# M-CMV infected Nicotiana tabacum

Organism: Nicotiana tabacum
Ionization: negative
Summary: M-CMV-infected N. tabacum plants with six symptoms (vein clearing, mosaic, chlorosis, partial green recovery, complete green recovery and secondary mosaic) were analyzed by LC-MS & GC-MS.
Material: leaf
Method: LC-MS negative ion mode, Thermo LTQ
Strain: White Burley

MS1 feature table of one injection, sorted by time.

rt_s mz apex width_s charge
37 209.0 1.7e5 2 -
37 196.9 8.3e4 2 1
37 105.0 4.1e4 2 -
37 170.9 3.9e4 1 -
37 252.9 3.6e4 2 1
37 81.0 3.2e4 2 -
37 271.0 2.9e4 2 1
37 227.0 1.8e4 1 -
37 232.9 1.7e4 2 -
37 268.9 1.5e4 3 -
37 327.0 1.4e4 2 -
37 229.0 1.3e4 2 -
37 382.9 1.2e4 3 1
37 83.0 1.1e4 2 -
37 175.0 1.0e4 2 -
37 349.0 6.3e3 2 -
38 234.9 3.4e4 2 -
38 308.9 2.0e4 2 -
38 110.9 1.6e4 2 -
38 108.9 1.4e4 2 -
38 334.5 1.4e4 2 -
38 211.0 1.3e4 2 -
38 244.9 8.3e3 4 -
38 246.9 7.9e3 3 -
38 291.0 7.8e3 2 -
38 220.0 7.1e3 3 -
38 310.9 6.9e3 2 -
38 536.6 6.9e3 3 -
38 201.0 6.6e3 2 -
38 522.9 6.2e3 3 -
38 138.0 2.2e4 2 1
38 236.9 1.7e4 2 -
38 309.9 9.1e3 2 -
38 238.0 7.7e3 2 -
38 292.0 7.6e3 2 -
38 239.0 7.3e3 3 -
38 338.8 7.1e3 2 -
38 714.3 6.2e3 3 -
39 236.0 3.1e4 2 -
39 336.8 1.3e4 2 -
39 335.7 1.1e4 2 -
39 337.8 1.1e4 2 -
39 437.8 1.1e4 2 -
39 438.8 8.9e3 2 -
39 300.9 8.4e3 2 -
39 436.9 7.3e3 2 -
39 706.8 7.2e3 2 -
39 565.0 7.0e3 2 -
39 574.8 6.8e3 2 1
39 539.9 6.5e3 3 -
39 676.7 6.4e3 2 -
39 576.7 6.4e3 4 -
39 701.7 6.4e3 2 -
39 162.9 3.7e5 2 1
39 161.9 1.8e5 2 -
39 262.9 7.9e4 2 -
39 263.8 6.8e4 2 1
39 261.9 5.4e4 2 -
39 260.9 4.2e4 3 -
39 364.8 4.1e4 3 1
39 363.7 4.0e4 2 -
39 362.7 3.3e4 2 -
39 465.8 3.3e4 2 1
39 464.8 2.6e4 2 -
39 566.7 2.4e4 2 1
39 131.0 2.3e4 2 -
39 361.8 2.2e4 2 -
39 565.6 2.0e4 2 -
39 360.7 1.9e4 3 -
39 667.8 1.6e4 2 -
39 501.7 1.5e4 2 -
39 502.8 1.5e4 1 1
39 463.7 1.5e4 2 -
39 210.0 1.5e4 3 -
39 704.7 1.4e4 2 -
39 603.8 1.3e4 2 1
39 768.8 1.2e4 2 1
39 500.7 1.2e4 2 -
39 467.8 1.1e4 2 -
39 568.8 9.8e3 2 1
39 703.7 9.5e3 2 -
39 401.9 9.1e3 1 -
39 869.7 8.9e3 2 -
39 601.8 8.3e3 2 -
39 767.7 8.2e3 2 -
39 504.9 7.8e3 3 1
39 605.9 7.3e3 2 -
39 299.9 6.7e3 2 -
39 871.8 6.4e3 2 1
39 906.3 6.3e3 3 -
39 868.6 6.2e3 2 -
39 123.9 6.4e5 3 -
39 124.9 1.5e5 2 1
39 108.0 2.4e4 3 -
39 462.8 1.0e4 2 -
39 399.8 7.9e3 2 -
39 246.0 7.8e3 4 -
39 969.9 7.1e3 3 1
39 152.1 7.1e3 3 -
40 287.0 2.5e4 2 1
